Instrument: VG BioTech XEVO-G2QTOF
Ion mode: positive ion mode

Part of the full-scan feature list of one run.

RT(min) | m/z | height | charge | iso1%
0.06 | 159.971 | 4.0e2 | - | -
0.09 | 158.003 | 3.7e2 | - | -
0.10 | 113.963 | 2.8e2 | - | -
0.11 | 130.967 | 4.8e2 | - | -
0.12 | 128.949 | 3.1e2 | - | -
0.12 | 111.019 | 2.7e2 | - | -
0.15 | 158.001 | 3.0e2 | - | -
0.15 | 113.963 | 2.8e2 | - | -
0.15 | 158.005 | 3.1e2 | - | -
0.15 | 186.955 | 4.5e2 | - | -
0.16 | 182.985 | 2.8e2 | - | -
0.16 | 130.966 | 4.0e2 | - | -
0.18 | 182.986 | 2.9e2 | - | -
0.18 | 186.954 | 5.6e2 | - | -
0.21 | 158.002 | 3.2e2 | - | -
0.21 | 143.960 | 3.0e2 | - | -
0.27 | 143.959 | 3.0e2 | - | -
0.28 | 130.967 | 3.0e2 | - | -
0.29 | 159.969 | 4.8e2 | - | -
0.29 | 158.003 | 3.2e2 | - | -
0.30 | 130.965 | 3.0e2 | - | -
0.33 | 113.963 | 3.8e2 | - | -
0.33 | 158.003 | 2.8e2 | - | -
0.33 | 186.956 | 5.4e2 | - | -
0.35 | 143.959 | 2.7e2 | - | -
0.35 | 176.973 | 2.7e2 | - | -
0.37 | 182.987 | 2.8e2 | - | -
0.39 | 186.956 | 4.8e2 | 1 | 9
0.40 | 113.964 | 2.9e2 | - | -
0.42 | 130.966 | 3.7e2 | - | -
0.45 | 186.954 | 4.2e2 | - | -
0.46 | 186.958 | 5.3e2 | - | -
0.46 | 159.965 | 2.9e2 | - | -
0.47 | 143.958 | 2.8e2 | - | -
0.47 | 130.968 | 2.9e2 | - | -
0.50 | 143.960 | 2.8e2 | - | -
0.50 | 130.965 | 4.0e2 | - | -
0.51 | 159.968 | 4.3e2 | - | -
0.52 | 128.950 | 3.1e2 | - | -
0.54 | 186.960 | 4.8e2 | - | -
0.54 | 143.960 | 2.9e2 | - | -
0.55 | 186.957 | 6.0e2 | - | -
0.56 | 143.961 | 2.7e2 | - | -
0.57 | 113.963 | 2.9e2 | - | -
0.59 | 135.947 | 2.8e2 | - | -
0.59 | 158.003 | 3.2e2 | - | -
0.61 | 130.966 | 3.4e2 | - | -
0.62 | 128.952 | 3.3e2 | - | -
0.62 | 186.958 | 4.0e2 | - | -
0.63 | 159.969 | 4.7e2 | - | -
0.64 | 186.955 | 4.2e2 | - | -
0.64 | 135.946 | 3.2e2 | - | -
0.65 | 186.957 | 5.5e2 | - | -
0.66 | 159.968 | 3.5e2 | - | -
0.67 | 143.959 | 3.8e2 | - | -
0.69 | 176.970 | 2.8e2 | - | -
0.70 | 129.138 | 5.0e2 | - | -
0.70 | 187.054 | 2.7e2 | - | -
0.70 | 102.034 | 3.7e2 | - | -
0.70 | 147.168 | 2.7e2 | - | -
0.71 | 183.963 | 3.9e2 | - | -
0.71 | 146.029 | 4.5e2 | - | -
0.71 | 312.917 | 6.5e2 | 1 | 23
0.71 | 153.035 | 5.9e2 | - | -
0.71 | 243.996 | 3.9e2 | - | -
0.71 | 169.046 | 3.4e2 | - | -
0.71 | 149.953 | 5.7e2 | - | -
0.71 | 151.950 | 3.6e2 | - | -
0.71 | 199.948 | 3.5e2 | - | -
0.72 | 105.003 | 3.3e2 | - | -
0.72 | 398.910 | 4.0e2 | - | -
0.72 | 115.989 | 3.5e2 | - | -
0.72 | 313.924 | 2.9e2 | - | -
0.72 | 218.949 | 2.8e2 | - | -
0.72 | 153.949 | 3.0e2 | - | -
0.72 | 383.928 | 4.1e2 | - | -
0.72 | 400.904 | 3.4e2 | - | -
0.72 | 203.973 | 4.3e2 | - | -
0.72 | 382.928 | 4.1e2 | - | -
0.72 | 129.141 | 3.9e2 | - | -
0.72 | 296.942 | 3.6e2 | - | -
0.72 | 410.925 | 3.5e2 | - | -
0.72 | 267.930 | 3.0e2 | - | -
0.72 | 411.928 | 3.0e2 | - | -
0.73 | 238.885 | 3.6e2 | - | -
0.73 | 183.963 | 6.2e2 | - | -
0.73 | 442.875 | 5.2e2 | 1 | 31
0.73 | 412.927 | 3.4e2 | - | -
0.73 | 314.920 | 3.3e2 | - | -
0.73 | 269.946 | 3.0e2 | - | -
0.73 | 427.903 | 2.8e2 | - | -
0.73 | 244.000 | 3.6e2 | - | -
0.73 | 270.946 | 3.1e2 | - | -
0.73 | 428.897 | 2.8e2 | - | -
0.73 | 147.168 | 2.7e2 | - | -
0.73 | 640.879 | 2.7e2 | - | -
0.73 | 426.901 | 6.2e2 | - | -
0.73 | 444.874 | 2.9e2 | - | -
0.73 | 157.016 | 2.8e2 | - | -
0.74 | 134.995 | 2.9e2 | - | -
0.74 | 654.855 | 3.6e2 | 1 | 63
0.74 | 257.980 | 2.9e2 | - | -
0.74 | 218.947 | 2.9e2 | - | -
0.74 | 241.998 | 6.4e2 | - | -
0.74 | 268.950 | 5.5e2 | - | -
0.74 | 184.961 | 5.3e2 | - | -
0.74 | 263.936 | 5.3e2 | - | -
0.74 | 255.937 | 3.2e2 | - | -
0.74 | 265.928 | 2.8e2 | - | -
0.74 | 200.938 | 6.0e2 | - | -
0.74 | 384.926 | 4.2e2 | - | -
0.74 | 296.948 | 2.8e2 | - | -
0.75 | 151.951 | 3.6e2 | - | -
0.75 | 116.072 | 4.6e2 | - | -
0.75 | 442.876 | 3.6e2 | - | -
0.75 | 426.898 | 5.0e2 | - | -
0.75 | 255.945 | 3.4e2 | - | -
0.76 | 132.132 | 3.9e2 | - | -
0.76 | 200.941 | 2.8e2 | - | -
0.76 | 201.075 | 4.1e2 | - | -
0.76 | 183.968 | 3.5e2 | - | -
0.76 | 369.168 | 5.4e2 | - | -
0.76 | 147.113 | 3.9e2 | - | -
0.77 | 115.086 | 5.3e2 | - | -
0.77 | 217.049 | 3.8e2 | - | -
0.77 | 130.086 | 5.0e2 | - | -
0.78 | 518.810 | 3.9e2 | 1 | 44
0.78 | 408.949 | 4.5e2 | - | -
0.78 | 239.026 | 2.7e2 | - | -
0.78 | 574.864 | 4.6e2 | - | -
0.78 | 656.704 | 3.0e2 | - | -
0.78 | 420.967 | 4.8e2 | - | -
0.78 | 422.926 | 4.3e2 | - | -
0.78 | 406.824 | 3.8e2 | - | -
0.79 | 504.766 | 3.7e2 | - | -
0.79 | 404.827 | 6.2e2 | - | -
0.79 | 223.024 | 4.7e2 | - | -
0.79 | 291.851 | 4.0e2 | - | -
0.79 | 572.741 | 3.7e2 | - | -
0.79 | 628.687 | 3.4e2 | - | -
0.79 | 211.008 | 3.4e2 | - | -
0.79 | 338.840 | 3.2e2 | - | -
0.79 | 574.746 | 3.0e2 | - | -
0.79 | 656.715 | 4.4e2 | - | -
0.79 | 110.011 | 4.2e2 | - | -
0.79 | 274.874 | 3.4e2 | - | -
0.79 | 253.033 | 2.7e2 | - | -
0.80 | 628.704 | 4.9e2 | - | -
0.80 | 572.753 | 3.3e2 | - | -
0.80 | 132.134 | 3.6e2 | - | -
0.80 | 334.995 | 3.0e2 | - | -
0.81 | 628.683 | 5.9e2 | - | -
0.81 | 798.624 | 3.0e2 | - | -
0.81 | 390.943 | 2.8e2 | - | -
0.81 | 630.814 | 5.0e2 | - | -
0.81 | 1132.478 | 4.8e2 | - | -
0.81 | 921.560 | 4.7e2 | - | -
0.81 | 1130.468 | 3.9e2 | - | -
0.81 | 1091.486 | 2.9e2 | - | -
0.81 | 223.025 | 5.9e2 | - | -
0.81 | 526.759 | 3.8e2 | - | -
0.81 | 1215.430 | 2.7e2 | - | -
0.81 | 1048.509 | 6.0e2 | - | -
0.81 | 1004.521 | 3.7e2 | - | -
0.81 | 1131.456 | 3.6e2 | - | -
0.81 | 1089.468 | 4.8e2 | 1 | 75
0.81 | 1131.472 | 4.2e2 | - | -
0.81 | 1006.511 | 3.9e2 | - | -
0.81 | 1050.490 | 3.1e2 | - | -
0.82 | 1005.527 | 3.7e2 | - | -
0.82 | 714.645 | 3.6e2 | - | -
0.82 | 1386.330 | 3.5e2 | - | -
0.82 | 965.526 | 3.5e2 | - | -
0.82 | 1214.417 | 3.3e2 | - | -
0.82 | 798.608 | 3.1e2 | - | -
0.82 | 711.660 | 3.0e2 | - | -
0.82 | 546.855 | 3.0e2 | - | -
0.82 | 1046.494 | 6.1e2 | - | -
0.82 | 231.987 | 5.0e2 | - | -
0.82 | 390.951 | 2.9e2 | - | -
0.82 | 461.773 | 2.7e2 | - | -
0.82 | 210.882 | 5.3e2 | - | -
0.82 | 1134.473 | 3.8e2 | - | -
0.82 | 1049.498 | 3.7e2 | - | -
0.82 | 1089.485 | 3.0e2 | 1 | 86
0.82 | 966.531 | 5.6e2 | - | -
0.82 | 378.930 | 4.0e2 | - | -
0.82 | 800.580 | 3.5e2 | - | -
0.82 | 672.847 | 5.6e2 | - | -
0.82 | 462.763 | 5.3e2 | - | -
0.82 | 882.575 | 3.5e2 | - | -
0.82 | 1133.449 | 3.1e2 | - | -
0.82 | 968.505 | 2.7e2 | - | -
0.82 | 459.769 | 5.3e2 | - | -
0.82 | 466.729 | 3.8e2 | - | -
0.82 | 1006.536 | 3.4e2 | - | -
0.82 | 1176.422 | 2.9e2 | - | -
0.83 | 418.731 | 6.1e2 | - | -
0.83 | 588.870 | 5.6e2 | - | -
0.83 | 504.914 | 3.6e2 | - | -
